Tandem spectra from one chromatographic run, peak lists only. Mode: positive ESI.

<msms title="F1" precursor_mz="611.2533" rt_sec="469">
<x>131.061 176.934 226.033 238.959 318.120 325.091 376.167 388.169 401.164 408.966 424.170 435.022 445.957 481.836 496.158 498.162 506.181 515.212 542.204 550.857 555.161 556.164 556.252 557.158 563.083 593.233 609.233 611.247</x>
<h>20 17 15 17 20 15 15 16 16 19 14 14 19 14 47 15 17 22 16 19 100 32 17 19 17 18 21 19</h>
</msms>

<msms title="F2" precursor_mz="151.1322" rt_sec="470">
<x>93.066 94.062 118.065 119.071 120.081 121.086 121.959 122.097 128.017 132.077 134.096 135.104 136.107 148.112 151.130</x>
<h>3 2 2 4 7 3 2 3 2 2 27 100 14 3 27</h>
</msms>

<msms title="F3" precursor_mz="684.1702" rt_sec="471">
<x>247.932 345.936 382.205 498.146 500.141 501.163 521.136 522.138 535.157 539.149 540.155 579.156 580.151 582.143 594.159 595.156 612.176 615.182 626.156 636.170 638.152 639.155 644.010 655.180 656.166 657.166 658.169 684.163</x>
<h>4 4 4 5 7 8 22 9 9 6 6 11 5 4 8 5 5 4 6 4 18 5 5 5 100 22 12 12</h>
</msms>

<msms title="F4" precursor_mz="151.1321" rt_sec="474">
<x>91.054 94.070 104.043 106.067 107.073 108.079 110.971 116.989 117.055 118.059 120.079 121.084 122.095 132.002 132.082 133.936 134.095 135.104 136.107 143.155 149.066 151.131</x>
<h>3 4 3 2 3 4 4 4 4 3 28 3 3 4 3 2 53 100 11 2 4 31</h>
</msms>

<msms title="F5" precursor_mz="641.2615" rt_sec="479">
<x>107.967 133.092 263.128 281.086 313.152 343.132 358.146 378.165 388.165 401.140 413.313 416.207 418.166 435.861 462.147 462.194 467.197 478.191 492.216 494.212 494.238 507.193 569.087 581.232 607.104 613.264 616.180 632.685</x>
<h>31 29 31 28 32 30 30 30 37 32 27 31 44 26 29 45 28 41 27 45 89 32 26 100 27 72 28 28</h>
</msms>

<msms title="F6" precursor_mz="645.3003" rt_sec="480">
<x>198.083 243.108 307.166 357.186 386.183 398.190 411.022 416.193 417.200 432.162 437.198 438.196 444.194 444.991 462.208 463.205 494.223 495.229 563.239 579.039 581.233 582.235 583.059 583.243 587.604 613.266 614.269 643.393</x>
<h>17 13 14 16 16 15 14 100 23 13 17 15 14 14 27 14 27 35 13 15 49 33 13 29 13 90 48 17</h>
</msms>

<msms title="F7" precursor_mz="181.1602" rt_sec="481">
<x>91.050 96.054 101.948 105.067 111.079 119.084 119.952 122.954 123.087 125.093 129.037 136.120 137.130 139.106 140.117 140.953 141.959 148.990 149.059 152.131 154.964 157.047 160.985 163.149 163.940 164.153 168.089 181.160</x>
<h>12 17 25 15 14 12 16 16 16 13 14 10 16 12 12 14 23 12 12 11 13 15 12 14 9 23 16 100</h>
</msms>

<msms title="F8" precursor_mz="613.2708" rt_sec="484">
<x>477.188 497.143 498.150 499.155 543.152 555.168 556.162 557.064 557.163 558.165 611.251</x>
<h>3 2 12 4 6 12 4 2 100 24 3</h>
</msms>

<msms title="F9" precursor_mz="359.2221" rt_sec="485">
<x>135.003 175.908 209.084 220.969 252.978 257.959 265.270 270.206 271.159 295.922 299.159 303.158 304.008 304.056 307.938 312.284 315.072 318.075 335.894 337.007 337.080 340.094 342.134 342.234 345.156 357.197 357.273 359.217</x>
<h>9 7 8 10 8 8 7 8 6 8 9 14 9 10 8 7 7 7 9 9 8 15 8 7 8 16 8 100</h>
</msms>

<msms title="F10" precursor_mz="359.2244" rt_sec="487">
<x>116.986 121.029 139.005 143.032 179.962 184.054 186.960 220.969 230.945 246.025 249.106 257.870 269.317 275.952 276.964 286.016 300.927 301.186 310.037 310.107 318.025 327.053 338.994 339.184 346.082 357.104 357.207 357.284</x>
<h>48 34 33 31 34 36 42 37 35 42 39 32 53 32 32 34 45 37 44 33 40 37 34 37 40 39 100 42</h>
</msms>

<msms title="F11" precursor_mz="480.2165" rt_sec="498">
<x>183.051 197.105 204.092 227.072 237.101 249.071 269.122 284.124 301.207 308.857 310.889 329.147 350.116 350.914 364.817 370.162 376.120 377.082 390.141 392.159 392.936 404.157 405.173 418.156 420.199 427.007 465.191 480.213</x>
<h>14 12 13 12 13 15 12 13 12 12 15 17 13 12 12 11 20 12 16 26 12 15 18 16 14 13 12 100</h>
</msms>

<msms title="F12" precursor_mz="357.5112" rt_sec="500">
<x>95.087 107.082 113.095 125.131 136.082 160.128 175.152 188.921 203.067 230.000 230.202 241.021 245.897 252.105 257.068 277.107 282.978 283.149 291.923 293.949 298.935 312.059 313.206 316.044 319.158 325.130 345.274 353.963</x>
<h>74 62 64 100 60 67 76 58 60 56 72 74 62 61 55 58 75 62 59 75 67 64 64 74 69 62 68 64</h>
</msms>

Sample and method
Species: Actinomyces naeslundii
MS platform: maXis
Run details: time: 5 h; medium: SHI medium; material: bacterial culture extract
Dataset: Actinomyces naeslundi oral isolate
